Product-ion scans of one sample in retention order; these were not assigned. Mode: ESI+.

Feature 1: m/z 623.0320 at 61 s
- 125.991 56
- 204.975 30
- 245.939 45
- 247.931 29
- 248.976 35
- 274.930 44
- 287.948 58
- 289.941 81
- 290.927 82
- 291.937 56
- 311.944 40
- 329.955 41
- 331.952 135
- 333.949 65
- 351.959 107
- 352.941 59
- 353.957 65
- 373.962 49
- 391.968 35
- 393.970 286
- 395.967 43
- 411.980 45
- 413.976 148
- 415.972 203
- 416.958 34
- 455.987 228
- 457.981 67
- 475.993 227
- 477.989 449
- 478.985 46
- 540.005 1000
- 541.007 128
- 558.016 349
- 559.020 44
- 602.023 32
- 623.033 719

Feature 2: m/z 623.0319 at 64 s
- 125.992 40
- 269.936 51
- 287.947 44
- 289.944 49
- 291.939 45
- 329.959 44
- 331.954 97
- 351.960 65
- 353.956 47
- 373.966 50
- 393.969 217
- 395.966 42
- 413.976 135
- 415.971 149
- 455.988 189
- 457.982 57
- 475.995 243
- 477.988 380
- 478.988 54
- 540.005 1000
- 541.007 120
- 558.017 359
- 559.024 59
- 623.032 947

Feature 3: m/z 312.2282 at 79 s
- 98.103 57
- 110.072 48
- 123.078 39
- 127.042 42
- 130.064 45
- 137.023 1000
- 137.110 79
- 138.028 59
- 138.106 126
- 139.117 37
- 141.103 101
- 144.086 42
- 151.115 37
- 152.078 56
- 159.077 142
- 162.078 39
- 166.049 111
- 171.150 38
- 172.079 34
- 176.074 44
- 181.101 72
- 183.107 35
- 189.094 57
- 197.129 48
- 197.164 125
- 201.062 44
- 209.117 45
- 213.125 35
- 215.138 76
- 216.081 47
- 222.948 40
- 225.156 129
- 226.151 55
- 236.112 40
- 239.074 40
- 275.146 46

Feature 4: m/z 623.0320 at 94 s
- 125.992 40
- 269.935 36
- 287.948 37
- 289.943 87
- 290.926 47
- 291.938 48
- 329.960 41
- 331.953 150
- 333.951 58
- 349.963 39
- 351.960 103
- 352.947 35
- 353.955 47
- 373.965 51
- 391.973 35
- 393.969 257
- 395.967 39
- 413.976 167
- 415.972 159
- 455.986 196
- 457.983 70
- 475.993 234
- 477.989 422
- 478.990 43
- 540.006 1000
- 541.011 135
- 558.016 358
- 623.032 969

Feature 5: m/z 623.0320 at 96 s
- 125.990 37
- 204.974 33
- 269.936 54
- 287.947 45
- 289.943 80
- 290.926 45
- 291.939 38
- 309.952 34
- 311.946 35
- 329.958 55
- 331.954 128
- 333.950 40
- 351.959 104
- 352.944 38
- 353.952 54
- 373.963 54
- 391.981 34
- 393.970 248
- 395.966 42
- 411.980 36
- 413.976 156
- 415.971 149
- 455.987 223
- 457.984 83
- 475.995 244
- 477.989 411
- 478.988 37
- 540.005 1000
- 541.009 137
- 558.017 340
- 559.020 46
- 623.032 878

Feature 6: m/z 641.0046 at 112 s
- 138.059 146
- 184.941 128
- 211.106 103
- 232.016 142
- 244.131 109
- 291.153 109
- 292.018 119
- 325.109 175
- 333.110 144
- 383.103 125
- 391.952 144
- 393.129 128
- 414.262 125
- 462.186 148
- 520.008 107
- 540.008 288
- 562.030 202
- 581.923 103
- 601.879 113
- 602.021 1000
- 603.030 294
- 604.003 154
- 604.294 113
- 617.964 150

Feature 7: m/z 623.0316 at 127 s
- 125.992 50
- 269.936 43
- 287.949 48
- 289.942 71
- 290.928 54
- 291.939 37
- 311.947 32
- 329.959 44
- 331.952 124
- 333.949 48
- 351.960 102
- 352.944 33
- 353.956 44
- 373.963 45
- 391.974 38
- 393.971 232
- 395.968 43
- 413.975 139
- 415.971 171
- 455.988 196
- 457.984 67
- 475.993 252
- 477.989 427
- 478.988 48
- 540.006 1000
- 541.008 106
- 558.017 339
- 559.021 50
- 623.032 893

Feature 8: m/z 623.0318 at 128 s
- 269.937 46
- 287.951 37
- 289.944 70
- 290.927 50
- 291.938 55
- 329.957 45
- 331.953 140
- 333.945 52
- 349.963 39
- 351.960 93
- 352.946 33
- 353.955 57
- 371.968 34
- 373.966 36
- 391.973 33
- 393.969 211
- 395.965 57
- 413.976 150
- 415.972 136
- 416.964 35
- 455.987 187
- 457.982 70
- 475.993 251
- 477.989 411
- 478.987 48
- 540.006 1000
- 541.011 110
- 558.017 331
- 559.018 42
- 623.031 899

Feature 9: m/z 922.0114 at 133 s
- 163.133 17
- 191.022 16
- 245.939 14
- 275.008 21
- 301.067 154
- 302.075 33
- 305.200 13
- 308.169 14
- 345.153 19
- 366.101 13
- 386.118 22
- 488.432 14
- 490.908 15
- 521.144 14
- 614.620 15
- 622.042 41
- 677.039 14
- 677.979 33
- 789.983 18
- 794.103 18
- 818.011 15
- 922.013 1000

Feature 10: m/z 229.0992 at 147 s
- 96.072 118
- 98.060 42
- 98.100 68
- 105.069 71
- 107.062 54
- 108.085 35
- 109.074 54
- 110.084 56
- 111.090 118
- 124.087 77
- 125.071 54
- 130.069 71
- 135.090 165
- 137.071 250
- 138.079 1000
- 139.088 419
- 140.097 38
- 144.075 35
- 145.933 33
- 150.115 51
- 153.109 33
- 154.057 40
- 155.058 42
- 163.083 128
- 165.107 34
- 167.082 36
- 175.088 51
- 182.111 52
- 183.091 324
- 184.099 37
- 185.093 42
- 189.104 40
- 196.031 36
- 203.934 35
- 225.143 35
- 229.098 124

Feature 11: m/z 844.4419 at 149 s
- 147.112 83
- 185.089 48
- 199.110 191
- 204.106 57
- 215.144 48
- 226.114 66
- 227.103 316
- 228.103 55
- 230.112 122
- 243.144 58
- 248.120 67
- 257.150 50
- 258.143 133
- 275.166 117
- 276.171 83
- 310.137 101
- 310.165 51
- 323.185 48
- 327.174 50
- 328.146 126
- 340.113 55
- 340.187 104
- 341.183 137
- 345.171 65
- 376.218 181
- 438.206 95
- 439.193 51
- 456.210 148
- 506.259 51
- 585.293 71
- 602.318 518
- 603.315 163
- 604.332 110
- 715.393 53
- 763.226 49
- 844.439 1000

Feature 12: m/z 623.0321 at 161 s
- 125.992 49
- 269.937 36
- 287.948 40
- 289.942 65
- 291.941 45
- 309.950 35
- 329.959 43
- 331.954 119
- 351.959 92
- 353.954 37
- 373.964 42
- 393.970 199
- 395.964 37
- 413.976 141
- 415.970 142
- 455.988 194
- 457.981 54
- 475.993 220
- 477.990 384
- 478.983 50
- 540.006 967
- 541.008 127
- 558.018 315
- 623.031 1000

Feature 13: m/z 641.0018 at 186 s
- 143.120 94
- 171.113 170
- 183.113 72
- 197.165 89
- 201.120 94
- 212.138 48
- 213.130 47
- 215.139 1000
- 216.138 50
- 225.159 71
- 228.134 146
- 240.134 91
- 241.148 50
- 271.139 47
- 283.139 93
- 283.180 63
- 284.157 99
- 297.160 89
- 301.187 96
- 311.172 409
- 314.209 71
- 315.168 200
- 329.173 123
- 355.231 58
- 356.227 59
- 382.246 140
- 383.230 153
- 400.256 188
- 410.236 534
- 411.239 112
- 428.247 303
- 530.278 47
- 601.975 74
- 602.019 252
- 624.249 65
- 639.343 81

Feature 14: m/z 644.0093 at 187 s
- 143.117 249
- 159.078 55
- 171.114 331
- 173.127 61
- 183.112 59
- 197.164 179
- 203.102 58
- 209.128 50
- 212.139 58
- 213.089 44
- 215.139 1000
- 216.140 184
- 225.158 82
- 227.142 76
- 228.137 82
- 240.133 122
- 254.152 117
- 282.184 58
- 284.157 71
- 297.154 154
- 301.184 45
- 311.171 378
- 312.173 87
- 314.203 48
- 315.166 144
- 328.186 44
- 329.182 177
- 365.221 49
- 382.242 139
- 383.223 57
- 400.255 97
- 410.242 131
- 411.236 71
- 428.250 52
- 602.012 63
- 644.012 77

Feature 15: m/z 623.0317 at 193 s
- 125.992 35
- 245.935 35
- 287.947 43
- 289.942 70
- 290.927 43
- 291.934 44
- 292.923 37
- 309.951 33
- 311.948 39
- 329.959 34
- 331.954 125
- 333.950 37
- 351.959 95
- 352.946 32
- 353.957 62
- 373.965 56
- 391.975 33
- 393.970 219
- 395.968 41
- 411.981 32
- 413.976 161
- 415.972 139
- 416.961 44
- 455.987 184
- 457.984 65
- 475.991 211
- 477.988 388
- 478.988 44
- 540.007 1000
- 541.008 123
- 558.017 341
- 559.021 38
- 623.033 843

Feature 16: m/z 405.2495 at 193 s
- 124.060 57
- 128.071 64
- 130.087 47
- 132.103 57
- 137.105 108
- 138.106 60
- 145.075 57
- 147.093 54
- 149.084 46
- 154.123 51
- 156.089 59
- 157.079 72
- 163.125 53
- 177.101 516
- 178.101 57
- 179.114 52
- 181.138 59
- 184.133 95
- 186.118 65
- 188.077 61
- 194.128 46
- 195.113 59
- 228.117 68
- 232.141 54
- 241.133 55
- 248.175 62
- 262.190 1000
- 263.195 255
- 269.150 292
- 271.148 53
- 288.162 49
- 290.927 51
- 308.177 54
- 308.202 54
- 315.201 59
- 403.217 47

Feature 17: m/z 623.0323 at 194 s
- 269.938 41
- 287.944 34
- 289.943 80
- 290.927 38
- 291.940 54
- 309.952 37
- 311.946 34
- 329.960 33
- 331.953 124
- 333.947 44
- 349.961 37
- 351.959 90
- 352.945 34
- 353.957 48
- 373.967 40
- 391.976 44
- 393.970 246
- 395.969 37
- 413.976 164
- 415.972 134
- 455.986 197
- 457.984 66
- 475.993 238
- 477.990 426
- 478.991 41
- 540.006 1000
- 541.008 130
- 558.018 298
- 559.019 50
- 623.031 903

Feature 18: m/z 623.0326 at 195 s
- 204.974 36
- 269.936 47
- 287.947 39
- 289.943 93
- 290.927 36
- 291.939 46
- 311.947 37
- 329.957 53
- 331.952 125
- 333.949 53
- 351.960 94
- 352.943 35
- 353.956 47
- 371.966 38
- 373.964 51
- 391.974 35
- 393.971 231
- 395.964 47
- 413.978 180
- 415.972 167
- 416.959 34
- 455.987 225
- 457.982 76
- 475.993 207
- 477.990 400
- 478.989 49
- 540.007 1000
- 541.011 122
- 558.018 366
- 559.020 37
- 623.032 836

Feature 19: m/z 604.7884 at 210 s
- 143.121 34
- 188.069 102
- 189.069 36
- 200.136 34
- 205.096 175
- 215.079 48
- 215.135 34
- 216.024 31
- 217.132 31
- 221.086 31
- 228.127 33
- 229.127 53
- 229.153 49
- 230.113 36
- 231.171 31
- 238.119 48
- 239.188 30
- 255.109 31
- 256.113 39
- 283.139 67
- 284.136 39
- 302.149 1000
- 303.152 221
- 305.129 39
- 359.193 34
- 377.162 45
- 380.156 47
- 386.142 31
- 415.227 38
- 440.225 34
- 455.274 36
- 477.222 32
- 495.180 75
- 512.205 153
- 513.222 73
- 586.322 34

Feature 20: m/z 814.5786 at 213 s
- 814.398 7
- 814.579 1000

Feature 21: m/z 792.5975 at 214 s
- 110.078 18
- 114.094 31
- 181.093 20
- 200.103 25
- 209.096 26
- 209.164 100
- 228.169 33
- 275.096 25
- 322.248 74
- 323.251 36
- 339.269 23
- 341.248 52
- 369.178 19
- 419.207 21
- 422.272 19
- 434.358 22
- 435.329 78
- 437.337 28
- 452.357 23
- 453.352 34
- 454.331 39
- 454.435 26
- 531.386 19
- 548.426 40
- 565.447 75
- 566.437 21
- 622.024 31
- 649.320 22
- 661.407 28
- 661.496 55
- 662.507 59
- 679.521 50
- 680.511 40
- 774.581 241
- 775.590 115
- 792.603 1000

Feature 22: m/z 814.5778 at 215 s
- 161.070 7
- 177.100 11
- 184.148 9
- 208.184 9
- 255.167 7
- 262.187 10
- 274.102 9
- 302.148 9
- 307.108 9
- 331.950 7
- 342.132 7
- 346.156 8
- 429.237 8
- 438.091 13
- 453.210 12
- 496.117 9
- 497.210 7
- 524.233 7
- 526.093 8
- 592.293 8
- 593.173 8
- 655.358 9
- 773.158 9
- 793.584 9
- 794.605 16
- 799.325 9
- 800.418 9
- 812.977 9
- 814.579 1000

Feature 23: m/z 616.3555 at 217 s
- 122.031 60
- 129.107 69
- 130.070 74
- 138.101 69
- 158.097 71
- 162.995 71
- 183.114 82
- 185.166 61
- 189.072 60
- 197.134 95
- 198.131 71
- 199.170 74
- 202.107 60
- 215.142 615
- 216.147 117
- 221.189 61
- 227.106 84
- 239.148 86
- 241.091 74
- 243.136 1000
- 244.131 125
- 257.066 75
- 266.087 82
- 273.051 66
- 284.141 66
- 310.215 65
- 331.965 82
- 336.148 78
- 339.224 74
- 374.230 128
- 389.979 72
- 403.315 62
- 432.187 69
- 476.004 119
- 518.008 61
- 539.995 77

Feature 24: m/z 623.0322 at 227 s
- 125.991 37
- 269.938 51
- 287.946 51
- 289.943 74
- 290.925 42
- 291.940 37
- 292.921 36
- 329.956 35
- 331.954 135
- 351.961 83
- 352.943 36
- 353.954 49
- 373.964 42
- 393.971 251
- 413.977 149
- 415.971 158
- 455.988 195
- 457.982 61
- 475.994 239
- 477.989 392
- 478.982 39
- 540.006 1000
- 541.009 135
- 558.016 362
- 623.032 909

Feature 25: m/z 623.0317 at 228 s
- 245.937 35
- 269.937 49
- 287.946 40
- 289.942 63
- 290.924 47
- 291.939 38
- 329.955 45
- 331.955 123
- 333.948 35
- 349.965 34
- 351.959 109
- 353.954 47
- 373.964 34
- 393.971 231
- 413.976 180
- 415.972 136
- 455.987 185
- 457.983 67
- 475.992 214
- 477.990 418
- 478.986 49
- 540.006 1000
- 541.008 118
- 558.016 328
- 623.032 940

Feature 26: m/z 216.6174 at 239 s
- 119.081 154
- 121.105 162
- 132.106 157
- 136.099 185
- 151.933 379
- 155.063 157
- 159.094 182
- 163.079 179
- 171.077 188
- 171.104 157
- 174.103 191
- 175.126 305
- 175.161 165
- 176.129 248
- 183.076 162
- 184.103 182
- 187.096 217
- 193.034 157
- 197.088 242
- 200.124 311
- 201.126 1000
- 202.149 182
- 213.036 157

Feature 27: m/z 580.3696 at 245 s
- 97.106 31
- 102.055 148
- 103.059 35
- 106.052 29
- 107.085 23
- 120.067 1000
- 121.068 101
- 139.127 45
- 147.118 25
- 149.139 43
- 166.068 39
- 171.094 23
- 211.078 23
- 228.100 25
- 233.226 30
- 245.225 38
- 252.127 26
- 263.244 50
- 300.115 24
- 330.164 25
- 336.301 61
- 364.289 67
- 365.283 68
- 366.130 25
- 376.183 31
- 380.275 49
- 382.295 434
- 383.306 154
- 399.313 40
- 400.312 67
- 416.075 32
- 425.152 26
- 437.072 25
- 499.233 32
- 550.335 28
- 576.282 25

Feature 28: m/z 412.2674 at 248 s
- 108.090 61
- 137.102 50
- 142.043 79
- 195.142 53
- 221.110 50
- 223.094 47
- 224.136 50
- 228.117 50
- 231.061 58
- 263.154 47
- 269.117 59
- 283.082 49
- 288.146 53
- 291.192 67
- 292.224 66
- 293.182 70
- 293.225 152
- 306.188 58
- 311.216 76
- 315.193 52
- 316.176 48
- 331.213 79
- 348.212 49
- 348.245 69
- 350.262 323
- 351.212 81
- 351.252 50
- 363.011 53
- 368.240 56
- 382.173 52
- 384.207 62
- 389.197 52
- 394.258 131
- 395.256 67
- 410.244 101
- 412.263 1000

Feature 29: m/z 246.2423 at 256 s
- 106.082 84
- 114.093 69
- 121.104 74
- 131.049 62
- 132.084 71
- 136.114 72
- 148.091 62
- 164.153 75
- 165.119 69
- 173.109 56
- 180.174 122
- 180.955 54
- 184.202 124
- 197.078 75
- 203.159 67
- 226.167 56
- 228.231 319
- 246.240 1000

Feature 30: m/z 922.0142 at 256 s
- 110.096 54
- 129.101 42
- 153.097 37
- 156.986 35
- 169.093 30
- 173.126 151
- 201.124 70
- 207.124 53
- 216.138 71
- 235.118 50
- 252.137 34
- 399.254 31
- 400.228 37
- 420.237 45
- 544.304 70
- 562.339 36
- 624.398 31
- 625.204 31
- 726.983 34
- 795.092 36
- 827.398 30
- 838.018 33
- 846.237 32
- 873.901 28
- 876.743 35
- 881.084 33
- 903.421 39
- 903.887 28
- 904.137 49
- 918.794 58
- 919.115 109
- 919.428 150
- 919.775 44
- 920.114 87
- 920.440 32
- 922.012 1000

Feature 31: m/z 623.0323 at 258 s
- 125.992 32
- 245.937 32
- 269.935 47
- 274.931 41
- 287.946 68
- 289.943 85
- 290.926 41
- 291.938 44
- 309.947 37
- 329.960 38
- 331.953 155
- 333.947 47
- 349.961 40
- 351.959 108
- 353.955 51
- 373.965 60
- 393.970 225
- 395.966 54
- 413.975 175
- 415.971 144
- 416.962 35
- 455.987 209
- 457.983 59
- 475.992 272
- 477.989 392
- 478.986 64
- 540.006 1000
- 541.008 119
- 558.017 352
- 559.018 38
- 623.032 874

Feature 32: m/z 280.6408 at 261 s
- 97.065 72
- 98.060 67
- 118.070 84
- 131.048 73
- 137.133 76
- 140.078 73
- 149.028 73
- 149.111 71
- 168.018 130
- 174.009 202
- 191.104 89
- 191.214 69
- 192.017 1000
- 193.023 66
- 203.111 68
- 204.022 157
- 205.085 97
- 210.024 245
- 212.027 96
- 216.990 66
- 221.122 63
- 222.026 186
- 231.021 77
- 233.077 160
- 233.136 86
- 234.136 97
- 235.184 80
- 240.038 72
- 244.076 72
- 251.075 133
- 256.084 65
- 260.117 100
- 266.142 128
- 270.104 113
- 274.097 63
- 279.091 67

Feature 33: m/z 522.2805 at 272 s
- 101.073 127
- 106.052 114
- 107.050 119
- 132.083 93
- 136.076 1000
- 139.060 82
- 167.046 74
- 181.100 76
- 184.071 104
- 184.107 79
- 184.205 743
- 208.109 100
- 209.190 305
- 212.103 283
- 219.114 72
- 233.092 140
- 250.121 83
- 260.114 76
- 261.084 109
- 262.081 89
- 271.231 90
- 278.115 137
- 281.117 149
- 296.136 90
- 298.147 86
- 316.144 72
- 320.129 101
- 342.254 77
- 347.125 101
- 370.211 74
- 374.154 101
- 375.129 91
- 389.141 119
- 410.175 114
- 427.286 110
- 458.376 84

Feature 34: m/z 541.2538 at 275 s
- 136.076 55
- 184.200 39
- 290.164 30
- 316.049 28
- 317.111 26
- 328.125 26
- 345.184 30
- 354.193 25
- 356.280 27
- 358.287 46
- 378.110 38
- 379.110 27
- 385.164 31
- 435.223 24
- 446.218 25
- 453.236 25
- 461.223 34
- 470.721 29
- 484.241 38
- 485.734 27
- 489.216 25
- 510.238 35
- 517.728 25
- 518.243 35
- 518.752 25
- 519.242 25
- 523.245 34
- 523.745 76
- 526.255 56
- 526.742 32
- 527.257 38
- 527.762 58
- 532.253 70
- 532.751 159
- 533.250 88
- 541.254 1000

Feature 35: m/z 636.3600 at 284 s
- 101.026 44
- 102.054 119
- 106.051 237
- 120.044 62
- 120.066 1000
- 127.042 48
- 135.120 86
- 142.953 54
- 145.057 65
- 156.060 53
- 175.100 51
- 189.122 59
- 192.073 53
- 203.071 49
- 219.204 64
- 237.215 132
- 238.229 56
- 251.229 62
- 256.174 57
- 265.144 55
- 275.244 65
- 300.097 54
- 338.270 58
- 354.231 44
- 356.229 78
- 356.275 791
- 357.281 323
- 359.287 44
- 373.212 48
- 513.455 46
- 546.210 46
- 548.269 81

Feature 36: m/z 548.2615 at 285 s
- 106.051 38
- 120.065 22
- 136.075 24
- 198.221 18
- 233.092 15
- 334.068 25
- 370.290 37
- 378.682 19
- 385.087 15
- 400.701 18
- 401.190 23
- 413.214 20
- 420.673 16
- 452.201 17
- 477.240 20
- 516.741 31
- 517.234 16
- 517.754 21
- 518.270 18
- 523.239 18
- 524.749 26
- 525.249 17
- 525.754 16
- 530.241 22
- 530.742 33
- 530.761 32
- 531.242 41
- 533.257 35
- 533.761 30
- 534.263 41
- 534.765 22
- 539.259 68
- 539.757 123
- 540.254 83
- 540.748 30
- 548.261 1000

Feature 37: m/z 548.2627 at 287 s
- 120.066 604
- 205.197 83
- 209.044 82
- 209.190 98
- 211.929 71
- 217.114 64
- 224.065 94
- 233.094 97
- 243.052 66
- 250.125 69
- 251.235 73
- 271.221 68
- 286.167 79
- 297.154 74
- 352.280 128
- 355.688 121
- 369.673 72
- 370.294 266
- 371.321 84
- 378.087 66
- 379.200 83
- 383.110 72
- 408.222 66
- 409.672 85
- 414.707 117
- 419.185 73
- 426.228 79
- 447.720 76
- 449.227 70
- 470.238 68
- 524.742 81
- 525.761 67
- 533.291 66
- 539.242 69
- 539.760 403
- 548.266 1000

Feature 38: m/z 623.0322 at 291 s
- 125.992 42
- 269.934 39
- 287.946 56
- 289.943 71
- 290.927 38
- 291.938 38
- 311.945 36
- 329.956 37
- 331.953 136
- 333.946 36
- 349.959 43
- 351.957 85
- 353.953 48
- 373.962 46
- 391.973 40
- 393.967 244
- 395.963 53
- 413.976 137
- 415.970 144
- 455.986 188
- 457.981 58
- 475.992 216
- 477.989 411
- 478.985 41
- 540.004 1000
- 541.008 119
- 558.015 341
- 559.016 37
- 623.031 958

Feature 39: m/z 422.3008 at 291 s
- 120.067 35
- 165.138 21
- 275.249 53
- 303.242 1000
- 304.245 188
- 305.246 36
- 321.253 102
- 322.257 37
- 360.301 94
- 378.273 35
- 404.295 40
- 422.300 189

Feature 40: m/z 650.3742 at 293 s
- 102.055 41
- 106.051 863
- 120.067 251
- 127.036 53
- 165.158 37
- 183.010 32
- 191.180 31
- 192.097 40
- 199.090 29
- 247.239 58
- 251.212 31
- 251.234 36
- 265.159 28
- 265.254 130
- 274.214 27
- 302.104 28
- 324.283 40
- 325.294 27
- 352.281 94
- 353.265 44
- 369.288 30
- 370.244 44
- 370.292 1000
- 371.296 207
- 372.298 28
- 374.957 26
- 382.046 30
- 388.307 48
- 419.005 27
- 437.034 28
- 449.251 28
- 488.787 28
- 517.007 36
- 550.293 51

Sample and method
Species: Bacillus subtilis
MS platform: maXis
Genotype: morphotype S
Strain: EA-CB0015
Dataset: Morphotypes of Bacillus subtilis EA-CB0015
